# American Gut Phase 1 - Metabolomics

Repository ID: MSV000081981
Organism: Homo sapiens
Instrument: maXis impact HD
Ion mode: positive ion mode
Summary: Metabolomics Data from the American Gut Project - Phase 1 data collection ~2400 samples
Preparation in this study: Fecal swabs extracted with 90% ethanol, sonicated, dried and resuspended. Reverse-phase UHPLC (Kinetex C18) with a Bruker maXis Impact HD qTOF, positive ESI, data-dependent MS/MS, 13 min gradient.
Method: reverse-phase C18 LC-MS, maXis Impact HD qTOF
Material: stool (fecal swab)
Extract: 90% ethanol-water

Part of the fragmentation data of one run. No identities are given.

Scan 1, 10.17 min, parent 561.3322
124.086 61
150.935 56
285.137 48
310.305 73
408.935 64
457.293 64
479.334 56
487.323 53
507.333 45
516.315 58
559.252 59
559.379 716
559.518 297
561.325 999

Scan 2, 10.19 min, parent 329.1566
109.097 51
135.002 76
148.108 60
153.052 73
210.049 51
261.129 69
266.254 73
269.298 60
283.143 44
284.155 62
293.287 46
303.157 76
327.245 53
329.157 999

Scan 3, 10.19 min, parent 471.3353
135.119 67
136.040 51
150.938 61
162.996 93
244.823 63
283.171 49
351.324 68
385.191 59
408.282 48
429.017 68
433.022 82
469.311 42
469.425 68
471.329 999

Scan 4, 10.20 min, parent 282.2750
83.087 88
173.105 70
240.271 103
240.969 64
242.290 70
264.239 59
280.166 44
282.277 999

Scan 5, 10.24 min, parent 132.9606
86.097 39
121.965 999
122.965 23
123.963 403
132.957 30

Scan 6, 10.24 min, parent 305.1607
113.059 87
212.237 80
220.959 75
303.146 60
303.181 42
305.158 999

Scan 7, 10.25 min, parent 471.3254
91.054 45
100.075 39
155.176 54
174.136 45
236.961 60
403.277 49
407.937 54
424.224 41
468.286 80
468.354 45
468.542 89
469.332 47
469.413 73
471.329 999

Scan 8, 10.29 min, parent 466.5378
98.985 78
126.094 59
158.967 30
159.079 42
223.155 37
224.060 31
239.142 40
242.286 32
260.964 37
317.225 38
401.268 36
419.149 32
464.523 42
466.533 999

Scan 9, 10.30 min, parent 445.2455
83.084 128
133.080 104
136.035 95
162.081 95
205.123 99
226.246 118
246.185 109
282.937 95
296.188 123
399.233 715
400.228 204
443.295 412
443.331 999
443.416 95

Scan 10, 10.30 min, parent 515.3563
105.069 47
134.997 58
178.953 54
255.114 62
355.194 52
403.420 58
421.344 62
429.022 41
430.182 43
445.246 45
498.917 43
512.531 45
513.393 49
515.351 999

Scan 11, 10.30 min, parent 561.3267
124.081 46
263.243 73
341.194 56
393.124 53
394.984 46
457.272 96
469.317 64
473.282 64
515.337 62
516.322 54
517.335 51
559.381 868
559.517 416
561.322 999

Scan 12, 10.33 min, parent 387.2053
180.994 155
184.978 105
251.204 138
255.113 138
299.141 116
318.994 105
341.148 138
341.190 386
343.195 149
343.230 221
375.394 160
385.259 999
